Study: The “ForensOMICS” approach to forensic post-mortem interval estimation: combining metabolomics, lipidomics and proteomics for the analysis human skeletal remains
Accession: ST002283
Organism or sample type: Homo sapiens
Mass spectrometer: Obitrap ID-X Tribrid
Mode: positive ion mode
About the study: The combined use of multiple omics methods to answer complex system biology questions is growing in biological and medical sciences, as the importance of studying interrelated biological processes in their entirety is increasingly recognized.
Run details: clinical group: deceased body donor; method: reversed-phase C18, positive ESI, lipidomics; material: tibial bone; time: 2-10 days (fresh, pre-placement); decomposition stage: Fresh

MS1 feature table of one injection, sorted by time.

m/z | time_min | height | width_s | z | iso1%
790.5897 | 13.72 | 1.8e6 | 4 | - | -
833.6403 | 13.72 | 1.7e6 | 3 | - | -
656.5320 | 13.72 | 1.7e6 | 4 | 1 | 42
732.5479 | 13.72 | 1.5e6 | 3 | - | -
789.6139 | 13.72 | 1.5e6 | 3 | - | -
994.7534 | 13.72 | 1.5e6 | 2 | - | -
584.4744 | 13.72 | 1.5e6 | 3 | - | -
731.9615 | 13.72 | 1.5e6 | 17 | - | -
967.6657 | 13.72 | 1.4e6 | 3 | - | -
564.3599 | 13.72 | 1.4e6 | 6 | - | -
596.5109 | 13.72 | 1.3e6 | 3 | - | -
834.6160 | 13.72 | 1.2e6 | 3 | - | -
513.4205 | 13.72 | 1.2e6 | 3 | - | -
776.5742 | 13.72 | 1.2e6 | 3 | - | -
672.5269 | 13.72 | 9.9e5 | 4 | - | -
990.1806 | 13.72 | 9.9e5 | 3 | - | -
540.4118 | 13.72 | 9.6e5 | 3 | - | -
608.3864 | 13.72 | 7.4e5 | 4 | - | -
596.3792 | 13.74 | 9.3e5 | 6 | - | -
578.7483 | 13.74 | 7.3e5 | 17 | - | -
599.8825 | 13.74 | 6.6e5 | 11 | - | -
907.7765 | 13.75 | 3.2e6 | 3 | - | -
567.0281 | 13.75 | 1.1e6 | 15 | - | -
958.8802 | 13.77 | 1.3e6 | 7 | - | -
642.1132 | 13.78 | 8.0e5 | 7 | - | -
495.3593 | 13.78 | 6.7e5 | 8 | - | -
525.0442 | 13.78 | 6.2e5 | 16 | - | -
960.8935 | 13.80 | 1.6e6 | 4 | 1 | 64
937.8198 | 13.80 | 1.2e6 | 7 | 1 | 72
959.8835 | 13.81 | 8.3e5 | 8 | - | -
582.3725 | 13.82 | 6.2e5 | 12 | - | -
879.7420 | 13.84 | 3.7e6 | 3 | 1 | 54
1052.7671 | 13.84 | 3.7e6 | 2 | - | -
820.7390 | 13.84 | 3.7e6 | 3 | 1 | 67
1140.8198 | 13.84 | 3.6e6 | 2 | 1 | 57
1125.8282 | 13.84 | 3.3e6 | 3 | 1 | 42
1096.7935 | 13.84 | 3.3e6 | 2 | 1 | 74
905.7599 | 13.84 | 3.0e6 | 3 | - | -
934.8047 | 13.84 | 2.7e6 | 5 | 1 | 57
1184.8459 | 13.84 | 2.7e6 | 3 | 1 | 69
